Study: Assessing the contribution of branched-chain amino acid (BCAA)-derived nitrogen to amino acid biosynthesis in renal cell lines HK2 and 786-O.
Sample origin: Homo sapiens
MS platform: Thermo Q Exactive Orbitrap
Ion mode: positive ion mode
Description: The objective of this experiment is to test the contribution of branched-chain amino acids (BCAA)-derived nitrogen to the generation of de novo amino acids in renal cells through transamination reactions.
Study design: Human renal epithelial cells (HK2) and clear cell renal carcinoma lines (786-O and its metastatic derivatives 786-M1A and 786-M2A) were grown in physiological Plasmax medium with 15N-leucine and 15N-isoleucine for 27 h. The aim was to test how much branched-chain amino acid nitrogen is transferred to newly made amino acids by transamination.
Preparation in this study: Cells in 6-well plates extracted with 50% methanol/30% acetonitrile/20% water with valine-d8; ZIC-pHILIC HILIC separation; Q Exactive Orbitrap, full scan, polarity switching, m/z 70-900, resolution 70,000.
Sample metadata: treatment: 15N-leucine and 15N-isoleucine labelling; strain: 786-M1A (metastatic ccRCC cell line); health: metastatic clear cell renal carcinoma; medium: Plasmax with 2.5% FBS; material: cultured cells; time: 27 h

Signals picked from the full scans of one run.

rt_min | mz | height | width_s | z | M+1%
7.21 | 116.070 | 2.6e7 | 8 | 1 | 7
7.21 | 123.044 | 2.4e6 | 10 | 1 | 6
7.21 | 122.081 | 1.9e6 | 26 | - | -
7.23 | 163.115 | 7.6e7 | 28 | 1 | 2
7.23 | 162.105 | 7.8e6 | 20 | - | -
7.23 | 239.138 | 5.0e6 | 129 | - | -
7.23 | 117.067 | 3.5e6 | 13 | 1 | 9
7.23 | 162.101 | 1.7e6 | 18 | - | -
7.23 | 162.097 | 1.2e6 | 22 | - | -
7.25 | 116.070 | 3.0e7 | 26 | 1 | 6
7.25 | 164.116 | 6.0e6 | 25 | 1 | 9
7.25 | 102.091 | 2.1e6 | 29 | - | -
7.25 | 162.127 | 1.9e6 | 14 | - | -
7.25 | 170.092 | 1.7e6 | 14 | - | -
7.29 | 162.112 | 1.0e9 | 18 | - | -
7.29 | 163.109 | 3.9e6 | 24 | - | -
7.33 | 83.060 | 2.3e6 | 18 | - | -
7.33 | 101.071 | 1.7e6 | 17 | - | -
7.36 | 114.091 | 2.4e6 | 39 | - | -
7.36 | 162.095 | 1.8e6 | 20 | - | -
7.36 | 162.166 | 1.6e6 | 14 | 1 | 8
7.38 | 146.117 | 1.5e6 | 14 | - | -
7.44 | 146.117 | 1.6e6 | 17 | - | -
7.46 | 117.067 | 2.3e6 | 19 | - | -
7.53 | 111.116 | 1.1e6 | 10 | - | -
7.57 | 146.980 | 1.4e6 | 15 | - | -
7.59 | 100.112 | 1.2e6 | 12 | - | -
7.61 | 104.070 | 9.2e6 | 20 | - | -
7.61 | 83.060 | 2.3e6 | 9 | - | -
7.63 | 114.091 | 2.5e6 | 147 | - | -
7.63 | 261.120 | 1.1e6 | 102 | - | -
7.66 | 124.087 | 2.1e6 | 23 | - | -
7.74 | 104.070 | 1.1e7 | 10 | - | -
7.74 | 205.068 | 8.1e6 | 25 | 1 | 7
7.80 | 83.060 | 2.0e6 | 10 | - | -
8.01 | 84.044 | 1.1e6 | 13 | - | -
8.04 | 124.087 | 2.0e6 | 283 | - | -
8.04 | 247.057 | 1.5e6 | 19 | 1 | 7
8.06 | 116.070 | 5.0e6 | 18 | - | -
8.27 | 100.112 | 1.5e6 | 15 | - | -
8.35 | 128.953 | 1.3e6 | 50 | - | -
8.35 | 84.044 | 1.2e6 | 17 | - | -
8.37 | 83.060 | 2.0e6 | 9 | - | -
8.61 | 104.070 | 8.5e6 | 27 | - | -
8.61 | 100.112 | 1.4e6 | 10 | - | -
8.76 | 101.071 | 1.7e6 | 10 | - | -
8.76 | 111.116 | 1.3e6 | 101 | - | -
8.76 | 84.044 | 1.2e6 | 24 | - | -
8.76 | 121.068 | 1.1e6 | 6 | - | -
8.78 | 104.070 | 9.3e6 | 13 | - | -
8.78 | 146.980 | 4.3e6 | 96 | - | -
8.78 | 111.066 | 2.1e6 | 123 | - | -
8.80 | 262.128 | 1.8e6 | 17 | 1 | 12
8.80 | 141.113 | 1.6e6 | 115 | - | -
8.82 | 83.060 | 2.1e6 | 22 | - | -
8.85 | 216.066 | 2.0e6 | 36 | - | -
8.87 | 120.065 | 3.1e7 | 19 | 1 | 4
8.87 | 234.076 | 1.9e7 | 33 | 1 | 7
8.87 | 102.055 | 4.4e6 | 18 | 1 | 5
8.87 | 83.060 | 2.4e6 | 9 | - | -
8.87 | 101.071 | 1.9e6 | 18 | - | -
8.87 | 250.050 | 1.4e6 | 33 | 1 | 9
8.91 | 100.112 | 1.4e6 | 9 | - | -
8.97 | 212.094 | 5.9e7 | 38 | 1 | 7
8.97 | 194.084 | 8.2e6 | 40 | 1 | 8
9.01 | 126.022 | 5.0e7 | 17 | 1 | 2
9.01 | 167.048 | 4.2e6 | 17 | 1 | 5
9.01 | 251.036 | 2.0e6 | 13 | - | -
9.01 | 148.003 | 1.8e6 | 19 | - | -
9.04 | 100.112 | 1.8e6 | 15 | - | -
9.06 | 171.112 | 9.4e6 | 123 | - | -
9.06 | 190.107 | 4.8e6 | 126 | 1 | 9
9.10 | 104.070 | 1.0e7 | 17 | - | -
9.10 | 349.116 | 2.1e6 | 27 | 1 | 7
9.12 | 132.076 | 2.6e6 | 4 | - | -
9.12 | 83.060 | 1.8e6 | 10 | - | -
9.16 | 141.113 | 1.4e6 | 7 | 1 | 9
9.21 | 132.065 | 1.8e7 | 9 | 1 | 6
9.21 | 110.071 | 1.3e6 | 5 | - | -
9.29 | 132.076 | 8.9e8 | 5 | - | -
9.31 | 156.076 | 3.8e7 | 13 | 1 | 6
9.31 | 110.071 | 5.2e6 | 13 | 1 | 6
9.31 | 178.058 | 1.5e6 | 11 | - | -
9.35 | 132.071 | 1.3e7 | 8 | - | -
9.35 | 114.066 | 5.2e6 | 6 | - | -
9.35 | 101.071 | 2.1e6 | 49 | - | -
9.35 | 104.107 | 1.7e6 | 5 | - | -
9.35 | 91.058 | 1.2e6 | 18 | - | -
9.38 | 132.084 | 3.2e6 | 24 | - | -
9.40 | 132.068 | 2.8e6 | 15 | - | -
9.42 | 90.055 | 2.7e7 | 11 | - | -
9.42 | 132.082 | 1.6e7 | 23 | - | -
9.42 | 343.163 | 3.7e6 | 23 | 1 | 11
9.42 | 91.052 | 1.9e6 | 19 | - | -
9.42 | 325.153 | 1.7e6 | 25 | - | -
9.44 | 133.073 | 2.5e7 | 13 | 1 | 5
9.44 | 132.036 | 3.9e6 | 20 | - | -
9.44 | 154.058 | 2.4e6 | 19 | - | -
9.44 | 132.033 | 2.1e6 | 12 | - | -
9.44 | 136.047 | 1.2e6 | 19 | - | -
9.46 | 263.145 | 2.1e7 | 14 | 1 | 10
9.48 | 132.076 | 2.4e9 | 19 | 1 | 4
9.48 | 90.055 | 2.6e7 | 10 | - | -
9.48 | 114.066 | 7.0e6 | 16 | - | -
9.48 | 285.127 | 1.6e6 | 12 | - | -
9.50 | 542.229 | 3.2e6 | 12 | - | -
9.52 | 104.107 | 4.9e6 | 10 | - | -
9.52 | 132.086 | 3.3e6 | 18 | - | -
9.54 | 132.091 | 8.6e6 | 15 | - | -
9.54 | 132.119 | 4.0e6 | 12 | - | -
9.54 | 132.066 | 3.4e6 | 21 | - | -
9.54 | 290.133 | 1.7e6 | 17 | - | -
9.56 | 132.060 | 7.9e6 | 21 | - | -
9.56 | 132.117 | 4.2e6 | 7 | - | -
9.56 | 411.160 | 3.7e6 | 16 | 1 | 11
9.56 | 132.088 | 3.0e6 | 11 | - | -
9.56 | 83.060 | 2.7e6 | 35 | - | -
9.56 | 162.112 | 1.8e6 | 5 | - | -
9.56 | 132.100 | 1.4e6 | 9 | - | -
9.56 | 258.087 | 1.3e6 | 17 | - | -
9.56 | 132.120 | 1.2e6 | 11 | - | -
9.58 | 389.178 | 2.0e7 | 15 | 1 | 12
9.58 | 284.105 | 5.6e6 | 17 | - | -
9.58 | 258.098 | 4.6e6 | 15 | - | -
9.58 | 668.261 | 4.5e6 | 14 | 1 | 28
9.58 | 262.102 | 3.4e6 | 12 | 2 | 24
9.58 | 258.069 | 2.1e6 | 9 | - | -
9.58 | 258.127 | 1.8e6 | 19 | - | -
9.58 | 283.109 | 1.5e6 | 17 | - | -
9.63 | 104.107 | 8.4e6 | 14 | - | -
9.63 | 515.211 | 4.1e6 | 12 | 1 | 22
9.63 | 132.056 | 2.3e6 | 6 | - | -
9.63 | 184.073 | 1.6e6 | 19 | - | -
9.65 | 258.109 | 7.8e8 | 19 | 1 | 9
9.65 | 537.193 | 3.7e7 | 15 | 1 | 19
9.65 | 362.082 | 1.0e7 | 20 | 1 | 13
9.65 | 259.106 | 2.7e6 | 20 | - | -
9.67 | 361.086 | 2.7e6 | 21 | - | -
9.67 | 139.017 | 1.3e6 | 91 | - | -
9.69 | 258.120 | 5.3e6 | 17 | - | -
9.69 | 296.064 | 2.4e6 | 20 | - | -
9.69 | 110.027 | 1.3e6 | 12 | - | -
9.71 | 280.091 | 5.1e7 | 20 | 1 | 9
9.71 | 336.086 | 2.2e6 | 17 | - | -
9.71 | 258.064 | 1.8e6 | 11 | - | -
9.71 | 129.066 | 1.8e6 | 20 | - | -
9.73 | 491.178 | 5.1e6 | 14 | 1 | 18
9.79 | 83.060 | 2.3e6 | 9 | - | -
9.81 | 132.072 | 2.6e6 | 14 | - | -
9.83 | 110.071 | 7.9e6 | 8 | 1 | 5
9.86 | 156.076 | 5.8e7 | 29 | 1 | 7
9.88 | 104.070 | 8.3e6 | 10 | - | -
9.90 | 178.058 | 1.6e6 | 29 | 1 | 9
9.90 | 141.113 | 1.4e6 | 58 | - | -
9.94 | 130.050 | 3.0e7 | 5 | 1 | 5
9.94 | 169.058 | 3.5e6 | 5 | - | -
9.96 | 84.044 | 2.6e6 | 10 | - | -
9.98 | 349.116 | 1.7e6 | 50 | - | -
10.00 | 83.060 | 2.2e6 | 22 | - | -
10.02 | 133.073 | 2.7e6 | 8 | - | -
10.02 | 100.112 | 2.6e6 | 11 | - | -
10.02 | 114.091 | 2.4e6 | 9 | - | -
10.04 | 147.076 | 1.6e8 | 15 | 1 | 6
10.04 | 130.050 | 1.1e8 | 15 | 1 | 6
10.04 | 169.058 | 1.0e7 | 15 | 1 | 6
10.04 | 101.071 | 3.7e6 | 20 | 1 | 5
10.06 | 171.076 | 8.3e6 | 15 | 1 | 8
10.09 | 147.082 | 1.4e6 | 15 | - | -
10.09 | 216.066 | 1.2e6 | 22 | - | -
10.11 | 84.044 | 4.0e6 | 15 | 1 | 5
10.11 | 133.074 | 1.8e6 | 10 | - | -
10.11 | 148.073 | 1.2e6 | 16 | - | -
10.13 | 133.060 | 2.1e6 | 10 | 1 | 3
10.21 | 111.066 | 1.3e6 | 9 | - | -
10.28 | 90.055 | 1.0e7 | 8 | - | -
10.28 | 162.112 | 3.3e6 | 5 | - | -
10.28 | 116.070 | 3.2e6 | 5 | - | -
10.28 | 111.116 | 1.3e6 | 73 | - | -
10.28 | 139.017 | 1.3e6 | 42 | - | -
10.28 | 133.073 | 1.2e6 | 10 | - | -
10.32 | 146.165 | 2.0e6 | 44 | 1 | 8
10.34 | 146.980 | 5.0e6 | 45 | - | -
10.34 | 133.080 | 2.7e6 | 5 | - | -
10.34 | 114.091 | 2.5e6 | 16 | - | -
10.34 | 111.066 | 1.7e6 | 23 | 1 | 6
10.36 | 144.982 | 1.0e7 | 53 | - | -
10.36 | 118.086 | 1.4e6 | 5 | - | -
10.36 | 86.060 | 1.3e6 | 24 | - | -
10.36 | 233.914 | 1.2e6 | 55 | - | -
10.40 | 234.076 | 1.6e7 | 10 | 1 | 7
10.40 | 110.071 | 3.7e6 | 16 | - | -
10.40 | 250.050 | 2.2e6 | 7 | 1 | 9
10.42 | 90.055 | 4.6e6 | 7 | - | -
10.42 | 131.046 | 1.7e6 | 4 | - | -
10.44 | 104.070 | 1.5e7 | 24 | - | -
10.44 | 541.159 | 1.5e6 | 7 | 1 | 36
10.46 | 118.086 | 3.8e6 | 10 | 1 | 6
10.46 | 170.057 | 2.0e6 | 40 | - | -
10.49 | 519.177 | 4.1e6 | 10 | 1 | 35
10.49 | 100.112 | 2.9e6 | 15 | - | -
10.49 | 103.052 | 2.7e6 | 5 | - | -
10.49 | 85.041 | 1.4e6 | 5 | - | -
10.51 | 308.090 | 2.5e8 | 12 | - | -
10.51 | 309.087 | 6.1e7 | 12 | - | -
10.51 | 310.086 | 9.1e6 | 12 | 1 | 15
10.51 | 150.060 | 5.2e6 | 5 | - | -
10.51 | 131.053 | 4.8e6 | 5 | - | -
10.51 | 179.048 | 3.1e6 | 12 | - | -
10.51 | 311.082 | 2.8e6 | 12 | 1 | 20
10.51 | 637.155 | 1.3e6 | 11 | 1 | 61
10.51 | 615.173 | 1.2e6 | 10 | - | -
10.53 | 330.072 | 2.0e7 | 16 | 1 | 5
10.53 | 310.094 | 2.0e6 | 12 | - | -
10.53 | 106.050 | 1.8e6 | 12 | - | -
10.53 | 131.033 | 1.3e6 | 6 | - | -
10.55 | 84.044 | 1.2e7 | 4 | - | -
10.55 | 331.068 | 4.9e6 | 15 | 1 | 15
10.55 | 83.060 | 2.1e6 | 30 | - | -
10.55 | 308.108 | 2.0e6 | 12 | - | -
10.55 | 346.046 | 1.8e6 | 15 | - | -
10.55 | 148.079 | 1.7e6 | 15 | - | -
10.55 | 148.050 | 1.3e6 | 10 | - | -
10.57 | 359.147 | 1.4e6 | 20 | - | -
10.57 | 149.050 | 1.1e6 | 9 | - | -
10.59 | 131.046 | 3.6e7 | 15 | 1 | 6
10.59 | 171.076 | 9.1e6 | 17 | 1 | 9
10.61 | 149.057 | 1.5e8 | 15 | 1 | 6
10.61 | 130.049 | 1.4e8 | 16 | 1 | 5
10.61 | 102.055 | 2.2e7 | 15 | 1 | 5
10.63 | 148.060 | 5.4e8 | 15 | 1 | 6
10.63 | 84.044 | 1.5e7 | 7 | 1 | 5
10.63 | 103.052 | 6.1e6 | 14 | 1 | 6
10.63 | 172.073 | 2.3e6 | 17 | - | -
10.63 | 192.024 | 1.2e6 | 16 | - | -
10.65 | 85.041 | 3.7e6 | 11 | - | -
10.69 | 148.043 | 1.7e6 | 7 | 1 | 11
10.71 | 664.114 | 2.4e7 | 14 | 1 | 39
10.71 | 542.066 | 1.6e6 | 14 | 1 | 29
10.73 | 332.561 | 1.4e7 | 12 | 2 | 33
10.73 | 114.091 | 2.1e6 | 21 | - | -
10.75 | 216.062 | 2.1e7 | 11 | 1 | 5
10.75 | 123.055 | 5.0e6 | 22 | 1 | 6
10.75 | 238.044 | 3.8e6 | 10 | 1 | 7
10.75 | 198.052 | 1.4e6 | 11 | - | -
10.77 | 212.094 | 1.2e8 | 41 | 1 | 7
10.77 | 104.070 | 1.3e7 | 68 | 1 | 5
10.77 | 194.084 | 1.1e7 | 50 | 1 | 8
10.77 | 227.113 | 3.0e6 | 11 | 1 | 11
10.77 | 473.118 | 2.1e6 | 11 | 1 | 17
10.77 | 361.182 | 1.9e6 | 12 | 1 | 16
10.77 | 427.149 | 1.8e6 | 11 | 1 | 19
10.86 | 102.055 | 2.9e6 | 12 | - | -
10.90 | 190.107 | 4.0e6 | 275 | - | -
10.90 | 100.112 | 3.1e6 | 20 | - | -
10.92 | 88.039 | 1.4e6 | 11 | - | -
10.94 | 134.044 | 1.6e7 | 11 | 1 | 4
10.94 | 135.041 | 4.1e6 | 11 | 1 | 5
10.96 | 176.102 | 6.5e7 | 11 | 1 | 7
10.96 | 159.076 | 3.7e7 | 11 | 1 | 6
10.96 | 131.047 | 3.0e6 | 12 | - | -
10.96 | 113.071 | 2.1e6 | 11 | 1 | 6
10.96 | 146.165 | 1.9e6 | 17 | - | -
10.98 | 214.058 | 1.7e6 | 12 | 1 | 8
11.00 | 198.084 | 1.2e7 | 14 | 1 | 7
11.00 | 245.112 | 1.4e6 | 13 | 1 | 8
11.23 | 262.050 | 4.6e6 | 31 | 1 | 5
11.23 | 258.109 | 2.8e6 | 5 | - | -
11.23 | 162.112 | 2.5e6 | 6 | - | -
11.23 | 116.070 | 2.2e6 | 5 | - | -
11.25 | 184.073 | 1.2e8 | 30 | 1 | 6
11.28 | 100.112 | 1.9e7 | 8 | - | -
11.30 | 206.055 | 4.2e6 | 33 | 1 | 6
11.30 | 250.050 | 2.8e6 | 46 | - | -
11.34 | 111.116 | 1.5e6 | 35 | - | -
11.38 | 101.071 | 1.3e6 | 26 | - | -
11.40 | 100.112 | 2.5e7 | 15 | 1 | 0
11.40 | 101.115 | 2.1e6 | 21 | - | -
11.40 | 111.066 | 1.7e6 | 42 | - | -
11.51 | 489.113 | 1.9e6 | 11 | 1 | 20
11.53 | 234.076 | 2.6e7 | 44 | 1 | 7
11.53 | 203.052 | 2.7e6 | 14 | 1 | 8
11.55 | 244.078 | 1.4e6 | 15 | 1 | 10
11.57 | 399.143 | 1.4e7 | 18 | - | -
11.57 | 216.066 | 2.1e6 | 36 | - | -
11.59 | 183.110 | 5.9e6 | 14 | 1 | 8
11.61 | 400.141 | 3.6e6 | 18 | - | -
11.61 | 161.128 | 3.0e6 | 16 | 1 | 9
11.63 | 608.086 | 4.5e6 | 11 | 1 | 32
11.65 | 204.086 | 2.0e6 | 11 | 1 | 8
11.67 | 212.042 | 5.6e6 | 10 | 1 | 5
11.67 | 139.017 | 2.0e6 | 65 | - | -
11.69 | 132.076 | 2.2e6 | 18 | - | -
11.69 | 83.060 | 1.5e6 | 33 | - | -
11.69 | 101.071 | 1.3e6 | 19 | - | -
11.76 | 104.107 | 9.8e6 | 5 | - | -
11.89 | 104.107 | 6.2e7 | 6 | 1 | 5
11.89 | 146.165 | 4.2e6 | 62 | - | -
11.89 | 139.017 | 2.2e6 | 10 | - | -
11.89 | 128.953 | 1.2e6 | 24 | - | -
11.99 | 139.017 | 1.8e6 | 61 | - | -
12.01 | 261.120 | 1.2e6 | 30 | - | -
12.03 | 131.117 | 2.7e6 | 14 | 1 | 7
12.05 | 104.107 | 4.0e7 | 9 | - | -
12.05 | 308.090 | 3.9e6 | 38 | 1 | 6
12.05 | 114.091 | 2.8e6 | 162 | 1 | 8
12.07 | 148.060 | 2.8e6 | 29 | - | -
12.07 | 83.060 | 1.3e6 | 13 | - | -
12.07 | 288.252 | 1.2e6 | 112 | - | -
12.26 | 265.111 | 1.6e6 | 31 | 1 | 14
12.35 | 83.060 | 1.3e6 | 249 | - | -
12.37 | 144.982 | 2.6e7 | 39 | 1 | 4
12.44 | 428.035 | 1.7e6 | 33 | - | -
12.46 | 239.138 | 3.7e6 | 399 | 1 | 14
12.46 | 405.008 | 1.4e6 | 11 | - | -
12.46 | 422.034 | 1.1e6 | 11 | - | -
12.48 | 584.087 | 2.0e6 | 11 | 1 | 29
12.71 | 707.220 | 1.6e6 | 33 | - | -
12.73 | 618.818 | 3.3e6 | 30 | - | -
12.73 | 618.694 | 3.1e6 | 30 | 2 | 51
12.73 | 618.071 | 1.7e6 | 28 | - | -
12.73 | 618.196 | 1.4e6 | 30 | - | -
12.73 | 617.820 | 1.3e6 | 27 | 2 | 104
12.73 | 619.318 | 1.2e6 | 20 | - | -
12.75 | 618.943 | 3.2e6 | 29 | 1 | 3
12.75 | 618.569 | 2.4e6 | 27 | 2 | 111
12.75 | 706.934 | 2.0e6 | 32 | - | -
12.75 | 707.077 | 2.0e6 | 28 | - | -
12.75 | 617.946 | 1.9e6 | 24 | 2 | 92
12.75 | 706.792 | 1.4e6 | 30 | 1 | 32
12.75 | 707.363 | 1.3e6 | 29 | - | -
12.82 | 242.641 | 2.9e6 | 13 | 1 | 3
12.82 | 277.102 | 2.8e6 | 10 | 1 | 8
12.82 | 278.099 | 1.4e6 | 10 | 1 | 9
13.19 | 710.787 | 1.3e6 | 40 | 1 | 19
13.24 | 508.001 | 4.5e6 | 39 | 1 | 33
13.40 | 203.150 | 2.3e6 | 16 | 1 | 9
13.45 | 139.017 | 2.1e6 | 40 | - | -
13.61 | 136.061 | 2.5e6 | 36 | - | -
13.78 | 137.070 | 3.3e8 | 6 | - | -
13.78 | 139.017 | 2.3e6 | 19 | - | -
13.84 | 137.075 | 2.3e6 | 15 | - | -
13.86 | 369.248 | 1.5e6 | 14 | 1 | 14
13.89 | 137.070 | 5.7e8 | 15 | 1 | 8
13.91 | 138.068 | 4.0e6 | 18 | 1 | 7
13.93 | 189.159 | 2.0e6 | 14 | 1 | 13
13.95 | 137.066 | 5.0e6 | 10 | - | -
13.95 | 137.056 | 1.5e6 | 14 | - | -
13.95 | 137.027 | 1.3e6 | 19 | - | -
13.97 | 137.115 | 1.2e6 | 20 | - | -
14.01 | 261.120 | 1.3e6 | 240 | 1 | 19
14.16 | 133.097 | 1.4e6 | 4 | - | -
14.26 | 104.070 | 5.3e6 | 176 | - | -
14.28 | 133.097 | 6.4e6 | 17 | - | -
14.31 | 116.070 | 4.1e6 | 19 | 1 | 6
14.37 | 139.017 | 2.6e6 | 46 | - | -
14.46 | 161.128 | 6.2e6 | 14 | 1 | 8
14.46 | 144.101 | 1.8e6 | 16 | 1 | 7
14.67 | 234.076 | 5.9e6 | 130 | 1 | 7
14.70 | 322.076 | 3.3e6 | 11 | 1 | 8
14.80 | 246.180 | 6.2e6 | 14 | 1 | 11
15.13 | 139.017 | 2.9e6 | 20 | - | -
15.21 | 147.112 | 1.3e7 | 16 | 1 | 6
15.21 | 130.086 | 5.7e6 | 16 | 1 | 7
15.34 | 157.169 | 1.2e6 | 268 | - | -
15.36 | 139.017 | 2.9e6 | 14 | 1 | 5
15.60 | 139.017 | 3.0e6 | 8 | - | -
15.62 | 175.118 | 3.2e6 | 17 | 1 | 6
15.82 | 189.134 | 1.1e6 | 16 | - | -
16.21 | 218.185 | 3.5e6 | 53 | - | -
16.21 | 139.017 | 3.1e6 | 39 | - | -
16.46 | 139.017 | 3.0e6 | 18 | - | -
16.57 | 97.991 | 1.4e6 | 256 | - | -
16.72 | 327.007 | 1.2e7 | 405 | - | -
16.72 | 111.116 | 2.3e6 | 356 | - | -
16.72 | 330.007 | 1.2e6 | 400 | - | -
16.83 | 331.001 | 3.7e6 | 401 | 1 | 11
16.83 | 250.999 | 1.2e6 | 408 | - | -
17.04 | 139.017 | 2.9e6 | 19 | - | -
17.19 | 328.010 | 1.2e6 | 404 | - | -
17.23 | 250.050 | 1.3e6 | 165 | 1 | 9
17.36 | 212.032 | 1.8e6 | 17 | 1 | 9
17.38 | 202.921 | 2.2e6 | 33 | - | -
17.38 | 268.892 | 1.3e6 | 28 | - | -
17.47 | 236.921 | 1.5e6 | 18 | - | -
17.49 | 128.953 | 4.7e8 | 20 | 1 | 1
17.49 | 570.845 | 7.6e6 | 15 | 1 | 9
17.49 | 358.891 | 5.2e6 | 18 | 1 | 5
17.49 | 212.935 | 5.0e6 | 19 | 1 | 2
17.49 | 698.790 | 2.0e6 | 14 | - | -
17.49 | 106.971 | 1.5e6 | 15 | - | -
17.49 | 720.772 | 1.4e6 | 14 | 1 | 9
17.49 | 341.884 | 1.3e6 | 16 | - | -
17.51 | 168.945 | 6.6e7 | 20 | - | -
17.51 | 296.917 | 1.9e7 | 18 | - | -
17.51 | 402.881 | 1.8e7 | 18 | 1 | 6
17.51 | 252.927 | 1.2e7 | 20 | - | -
17.51 | 208.938 | 1.1e7 | 18 | 1 | 1
17.51 | 548.863 | 8.7e6 | 15 | 1 | 7
17.51 | 508.845 | 5.4e6 | 15 | 1 | 7
17.51 | 716.827 | 5.0e6 | 14 | 1 | 12
